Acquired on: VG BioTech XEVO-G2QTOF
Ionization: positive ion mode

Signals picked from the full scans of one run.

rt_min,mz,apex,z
3.58,149.932,1.7e2,-
3.58,102.013,1.6e2,-
3.58,920.270,1.3e2,-
3.58,337.089,1.6e2,-
3.59,434.208,2.0e2,-
3.59,113.964,1.4e2,-
3.59,153.054,1.5e2,-
3.60,171.992,2.3e2,-
3.61,141.056,2.2e2,-
3.61,182.980,1.9e2,-
3.61,202.948,1.7e2,-
3.61,308.090,1.4e2,-
3.61,159.962,1.3e2,-
3.62,319.042,1.5e2,-
3.62,130.052,1.3e2,-
3.63,378.128,2.3e2,-
3.63,177.110,2.1e2,-
3.63,127.075,1.4e2,-
3.64,184.984,2.3e2,-
3.64,199.992,2.0e2,-
3.64,627.144,1.4e2,-
3.64,356.194,2.2e2,-
3.64,154.992,2.0e2,-
3.64,517.144,1.8e2,-
3.64,188.956,1.5e2,-
3.64,190.958,1.3e2,-
3.64,177.114,2.9e2,-
3.64,117.092,1.7e2,-
3.64,171.989,1.3e2,-
3.64,384.221,4.0e2,-
3.64,111.983,1.3e2,-
3.65,517.132,2.6e2,-
3.65,154.988,1.4e2,-
3.65,177.110,2.0e2,-
3.65,130.048,1.8e2,-
3.65,159.101,1.2e2,-
3.65,378.121,3.0e2,-
3.65,843.261,2.2e2,-
3.65,361.148,2.2e2,-
3.65,117.089,1.4e2,-
3.66,171.139,1.9e2,-
3.66,343.089,1.9e2,-
3.66,89.507,1.5e2,-
3.66,308.087,1.3e2,-
3.66,195.996,1.3e2,-
3.66,443.307,2.5e2,-
3.66,183.099,1.8e2,-
3.66,344.087,1.4e2,-
3.67,535.149,2.1e2,-
3.67,163.043,1.5e2,-
3.67,142.093,1.2e2,-
3.67,202.953,2.6e2,-
3.67,333.197,1.6e2,-
3.67,325.067,2.2e2,-
3.67,153.129,2.2e2,-
3.68,113.964,1.8e2,-
3.68,333.185,1.5e2,-
3.68,149.929,1.4e2,-
3.68,199.987,2.4e2,-
3.69,177.055,3.7e2,-
3.69,373.074,2.1e2,-
3.69,184.987,1.8e2,-
3.69,179.107,1.7e2,-
3.69,178.056,1.4e2,-
3.69,295.101,1.3e2,-
3.69,130.008,3.3e2,-
3.69,535.136,1.7e2,-
3.69,147.045,1.4e2,-
3.69,171.992,2.8e2,-
3.69,128.951,3.8e2,-
3.69,202.950,2.6e2,-
3.69,102.013,2.2e2,-
3.69,111.985,1.4e2,-
3.70,202.955,2.1e2,-
3.70,144.083,1.4e2,-
3.70,169.084,1.6e2,-
3.70,308.088,1.3e2,-
3.70,373.068,2.9e2,-
3.70,154.991,2.7e2,-
3.70,98.983,1.8e2,-
3.71,128.106,3.1e2,-
3.71,455.128,2.8e2,-
3.71,757.219,1.2e2,-
3.73,169.980,2.8e2,-
3.73,182.990,2.4e2,-
3.73,153.126,2.1e2,-
3.73,129.091,1.3e2,-
3.74,112.017,2.9e2,-
3.74,110.017,2.5e2,-
3.74,149.934,1.2e2,-
3.74,143.040,1.9e2,-
3.74,209.158,1.9e2,-
3.75,293.096,1.9e2,-
3.75,130.047,1.3e2,-
3.75,141.960,1.3e2,-
3.75,377.136,1.5e2,-
3.75,757.438,1.8e2,-
3.76,293.103,3.2e2,-
3.76,167.105,1.3e2,-
3.76,89.506,1.2e2,-
